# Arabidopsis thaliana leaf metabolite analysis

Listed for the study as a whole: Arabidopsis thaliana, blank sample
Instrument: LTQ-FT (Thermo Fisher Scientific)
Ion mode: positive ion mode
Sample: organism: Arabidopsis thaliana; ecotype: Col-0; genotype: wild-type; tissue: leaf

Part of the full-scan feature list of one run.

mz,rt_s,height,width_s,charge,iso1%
235.181,2742,2.1e5,7,1,16
309.998,2742,9.2e4,20,-,-
378.035,2742,7.6e4,155,-,-
235.181,2755,2.0e5,14,1,9
815.455,2758,7.2e4,19,1,54
235.181,2766,2.1e5,10,1,18
810.500,2766,4.6e4,19,1,38
309.998,2769,8.0e4,17,-,-
235.180,2773,2.0e5,5,-,-
235.181,2774,2.1e5,5,-,-
235.181,2782,1.9e5,4,-,-
235.180,2784,1.9e5,11,-,-
309.999,2792,5.6e4,5,-,-
815.455,2802,1.1e5,11,1,49
873.497,2808,4.4e4,18,-,-
309.998,2809,8.3e4,36,-,-
757.414,2811,4.2e4,6,-,-
309.999,2813,7.2e4,5,1,12
308.001,2816,7.6e4,26,-,-
235.181,2817,2.2e5,39,-,-
308.001,2820,7.8e4,6,-,-
815.455,2825,1.3e5,9,1,47
235.181,2831,2.0e5,7,-,-
235.181,2836,2.2e5,17,-,-
309.998,2836,6.9e4,5,1,17
309.999,2848,5.5e4,5,1,20
235.181,2850,2.0e5,6,1,19
235.181,2852,1.9e5,4,-,-
235.181,2858,2.2e5,20,-,-
309.999,2858,7.0e4,6,1,19
308.001,2869,8.5e4,50,-,-
309.998,2869,6.6e4,5,-,-
235.181,2874,2.0e5,7,-,-
859.415,2877,4.0e4,16,-,-
308.001,2877,7.0e4,4,-,-
797.444,2878,8.4e5,14,1,51
613.410,2878,3.8e5,12,1,38
775.463,2878,2.3e5,12,1,48
793.493,2878,1.6e5,13,1,31
794.937,2878,6.4e4,12,-,-
813.419,2880,1.2e5,14,1,47
1150.494,2880,1.1e5,12,1,63
1383.736,2880,9.9e4,13,1,73
1009.636,2880,8.0e4,12,1,74
309.999,2880,5.1e4,7,-,-
792.489,2881,3.3e5,12,-,-
1181.664,2881,8.9e4,11,2,145
794.436,2881,7.0e4,12,1,35
235.181,2882,2.1e5,10,-,-
309.998,2886,8.0e4,11,-,-
235.181,2893,2.1e5,15,-,-
309.998,2893,7.2e4,6,-,-
308.001,2893,6.9e4,19,-,-
235.181,2902,2.1e5,20,1,4
235.181,2905,1.7e5,4,-,-
843.487,2907,4.2e4,16,-,-
309.998,2914,8.2e4,53,-,-
824.515,2914,5.1e4,21,1,64
236.184,2914,4.5e4,26,-,-
235.180,2919,2.1e5,12,1,15
235.181,2921,2.0e5,4,-,-
829.471,2923,1.8e5,20,1,44
376.039,2923,5.5e4,5,1,20
235.180,2932,2.3e5,14,1,3
308.002,2933,6.5e4,4,-,-
235.181,2934,1.9e5,3,-,-
235.181,2938,1.8e5,4,-,-
308.001,2939,7.0e4,6,-,-
235.181,2944,2.2e5,13,-,-
236.184,2951,3.9e4,20,-,-
857.466,2952,8.8e4,12,1,51
309.998,2959,8.2e4,4,-,-
235.181,2960,2.0e5,11,1,16
309.998,2966,7.2e4,9,-,-
235.181,2970,2.3e5,18,-,-
857.466,2974,8.1e4,10,1,49
235.183,2980,4.1e4,5,-,-
235.182,2982,4.3e4,5,-,-
236.184,2982,3.9e4,26,-,-
235.181,2985,2.1e5,12,-,-
309.999,2987,5.3e4,7,-,-
376.039,2991,6.1e4,7,-,-
308.001,2997,8.4e4,14,-,-
235.181,3000,2.2e5,22,1,20
309.998,3000,8.1e4,19,-,-
810.415,3001,6.6e4,220,-,-
235.181,3004,1.9e5,6,-,-
235.182,3004,4.0e4,8,-,-
309.998,3013,7.9e4,7,-,-
235.181,3014,2.1e5,7,-,-
378.035,3016,7.2e4,60,-,-
235.181,3021,2.2e5,7,1,18
378.035,3021,7.7e4,65,1,16
309.998,3023,9.2e4,11,-,-
376.038,3025,8.4e4,148,-,-
235.181,3030,2.4e5,14,1,15
309.999,3031,6.4e4,8,-,-
308.001,3032,8.9e4,11,-,-
308.001,3044,8.4e4,21,-,-
235.183,3045,4.2e4,5,-,-
